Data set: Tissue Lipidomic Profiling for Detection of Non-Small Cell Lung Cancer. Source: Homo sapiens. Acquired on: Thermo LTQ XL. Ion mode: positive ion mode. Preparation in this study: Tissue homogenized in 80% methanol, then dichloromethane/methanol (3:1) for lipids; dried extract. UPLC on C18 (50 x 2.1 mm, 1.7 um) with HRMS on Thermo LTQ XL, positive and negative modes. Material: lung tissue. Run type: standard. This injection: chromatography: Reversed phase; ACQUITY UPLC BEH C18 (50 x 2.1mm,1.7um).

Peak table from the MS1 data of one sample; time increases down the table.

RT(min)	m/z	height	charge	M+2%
14.44	382.332	1.6e5	-	-
14.44	841.688	1.4e5	-	-
14.44	230.175	1.4e5	-	-
14.46	652.660	4.5e5	1	-
14.46	564.608	2.0e5	-	-
14.46	237.091	1.7e5	-	-
14.46	680.425	1.6e5	-	-
14.46	387.108	1.4e5	-	-
14.46	658.611	1.2e5	-	-
14.48	704.691	4.2e5	1	-
14.48	674.642	4.0e5	1	-
14.48	121.127	2.7e5	-	-
14.48	695.499	1.5e5	-	-
14.50	253.050	3.6e5	-	-
14.50	664.660	2.5e5	-	-
14.50	256.263	2.0e5	-	-
14.51	774.695	2.1e5	-	-
14.51	666.464	1.7e5	-	-
14.51	420.214	1.7e5	-	-
14.51	146.081	1.6e5	-	-
14.51	130.086	1.4e5	-	-
14.51	163.112	1.4e5	-	-
14.51	265.195	1.4e5	-	-
14.53	686.642	3.9e5	-	-
14.53	687.646	2.8e5	-	-
14.55	451.322	2.4e5	-	-
14.55	694.671	1.9e5	-	-
14.55	526.835	1.8e5	-	-
14.55	225.043	1.8e5	-	-
14.55	821.675	1.8e5	-	-
14.55	460.294	1.7e5	-	-
14.55	488.979	1.6e5	-	-
14.55	411.105	1.6e5	-	-
14.55	150.091	1.2e5	-	-
14.57	117.141	3.4e5	-	-
14.57	341.109	3.0e5	-	-
14.57	170.066	2.9e5	-	-
14.57	117.252	2.9e5	-	-
14.57	726.697	1.8e5	-	-
14.57	707.221	1.7e5	-	-
14.57	677.663	1.7e5	-	-
14.57	737.574	1.5e5	-	-
14.57	121.159	1.5e5	-	-
14.59	717.601	3.3e5	-	-
14.59	748.679	2.1e5	-	-
14.61	738.661	3.3e5	1	-
14.61	743.616	3.3e5	1	-
14.61	712.645	2.6e5	-	-
14.61	416.393	1.7e5	-	-
14.61	300.202	1.4e5	-	-
14.63	504.320	2.8e5	-	-
14.63	237.091	1.4e5	-	-
14.63	759.223	1.4e5	-	-
14.65	658.914	1.7e5	-	-
14.65	292.128	1.6e5	-	-
14.67	666.676	3.1e5	-	-
14.67	688.657	3.0e5	-	-
14.67	192.138	1.7e5	-	-
14.69	758.699	3.1e5	-	-
14.69	128.107	1.9e5	-	-
14.69	785.605	1.8e5	-	-
14.69	144.066	1.4e5	-	-
14.69	227.200	1.2e5	-	-
14.71	769.631	4.5e5	1	-
14.71	764.676	4.5e5	1	-
14.71	678.676	4.4e5	-	-
14.71	710.702	3.9e5	1	-
14.71	732.683	3.9e5	-	-
14.71	731.617	2.2e5	-	-
14.71	267.176	2.1e5	-	-
14.71	843.706	2.0e5	-	-
14.71	718.707	1.7e5	-	-
14.71	760.679	1.7e5	-	-
14.71	175.119	1.3e5	-	-
14.71	570.458	1.2e5	-	-
14.71	448.304	1.1e5	-	-
14.73	895.735	4.7e5	-	-
14.73	512.416	2.0e5	-	-
14.73	598.578	1.6e5	-	-
14.73	283.263	1.5e5	-	-
14.73	624.236	1.5e5	-	-
14.73	435.295	1.4e5	-	-
14.73	143.082	1.4e5	-	-
14.75	121.126	3.4e5	-	-
14.75	898.754	1.8e5	-	-
14.75	204.123	1.7e5	-	-
14.75	254.248	1.2e5	-	-
14.77	795.647	4.0e5	-	-
14.77	730.668	3.4e5	-	-
14.77	740.712	3.4e5	-	-
14.77	869.720	3.0e5	-	-
14.77	790.693	2.7e5	-	-
14.77	409.338	1.8e5	-	-
14.77	753.679	1.8e5	-	-
14.77	387.108	1.6e5	-	-
14.79	762.694	3.2e5	1	-
14.79	365.130	3.2e5	-	-
14.79	206.046	2.2e5	-	-
14.79	726.661	2.0e5	-	-
14.79	119.090	1.8e5	-	-
14.79	311.239	1.6e5	-	-
14.79	332.331	1.5e5	-	-
14.79	429.389	1.4e5	-	-
14.81	548.848	2.9e5	-	-
14.81	890.779	2.5e5	-	-
14.81	864.764	1.8e5	-	-
14.81	334.236	1.6e5	-	-
14.81	664.660	1.5e5	-	-
14.83	722.505	3.4e5	-	-
14.83	921.751	2.7e5	-	-
14.83	773.606	2.4e5	-	-
14.83	896.738	2.3e5	-	-
14.83	311.164	1.6e5	-	-
14.85	894.757	4.8e5	-	-
14.85	901.647	4.3e5	-	-
14.85	915.682	2.0e5	-	-
14.85	322.319	1.7e5	-	-
14.85	136.076	1.5e5	-	-
14.85	593.375	1.4e5	-	-
14.87	752.676	3.6e5	-	-
14.87	256.227	1.7e5	-	-
14.87	1068.776	1.5e5	-	-
14.87	210.185	1.4e5	-	-
14.89	778.692	4.5e5	1	-
14.89	732.722	4.4e5	1	-
14.89	799.621	2.3e5	-	-
14.89	550.592	2.3e5	-	-
14.89	203.053	1.9e5	-	-
14.89	923.765	1.9e5	-	-
14.89	186.185	1.2e5	-	-
14.89	363.330	1.1e5	-	-
14.90	215.126	1.9e5	-	-
14.90	100.076	1.6e5	-	-
14.90	138.055	1.6e5	-	-
14.92	714.673	3.1e5	-	-
14.92	692.691	2.2e5	-	-
14.92	411.106	1.9e5	-	-
14.92	772.274	1.8e5	-	-
14.92	158.096	1.8e5	-	-
14.92	849.715	1.8e5	-	-
14.94	804.707	2.8e5	-	-
14.94	699.568	2.8e5	-	-
14.94	805.710	2.4e5	-	-
14.94	332.331	1.7e5	-	-
14.94	184.064	1.7e5	-	-
14.94	364.916	1.5e5	-	-
14.94	710.702	1.4e5	-	-
14.96	703.621	3.2e5	1	-
14.96	745.687	1.8e5	-	-
14.96	144.066	1.5e5	-	-
14.98	809.663	2.8e5	-	-
14.98	305.269	2.1e5	-	-
14.98	289.021	2.0e5	-	-
14.98	172.152	1.9e5	-	-
14.98	326.116	1.6e5	-	-
14.98	766.650	1.6e5	-	-
14.98	556.443	1.6e5	-	-
14.98	416.393	1.6e5	-	-
14.98	143.082	1.5e5	-	-
15.00	636.900	2.4e5	-	-
15.00	761.607	2.3e5	-	-
15.00	825.135	1.5e5	-	-
15.00	420.215	1.4e5	-	-
15.00	251.201	1.3e5	-	-
15.02	787.622	4.4e5	1	-
15.02	141.164	2.0e5	-	-
15.02	719.630	1.8e5	-	-
15.02	342.140	1.7e5	-	-
15.02	476.307	1.6e5	-	-
15.02	242.284	1.6e5	-	-
15.02	182.985	1.5e5	-	-
15.02	116.071	1.3e5	-	-
15.02	707.491	1.2e5	-	-
15.04	121.126	3.6e5	-	-
15.04	435.364	1.6e5	-	-
15.04	407.311	1.5e5	-	-
15.04	546.488	1.5e5	-	-
15.04	283.282	1.4e5	-	-
15.04	163.112	1.3e5	-	-
15.06	592.874	3.2e5	-	-
15.06	716.688	3.0e5	-	-
15.06	694.706	2.8e5	-	-
15.06	383.331	1.8e5	-	-
15.06	273.167	1.6e5	-	-
15.06	163.169	1.1e5	-	-
15.08	871.735	3.6e5	-	-
15.08	760.715	3.4e5	1	-
15.08	892.795	2.2e5	-	-
15.08	210.110	2.0e5	-	-
15.08	119.090	1.6e5	-	-
15.08	177.102	1.4e5	-	-
15.10	738.733	2.5e5	-	-
15.10	893.800	2.2e5	-	-
15.10	709.645	1.5e5	-	-
15.10	429.388	1.5e5	-	-
15.10	162.149	1.5e5	-	-
15.10	267.095	1.4e5	-	-
15.10	365.297	1.4e5	-	-
15.12	923.768	2.6e5	-	-
15.12	197.037	2.0e5	-	-
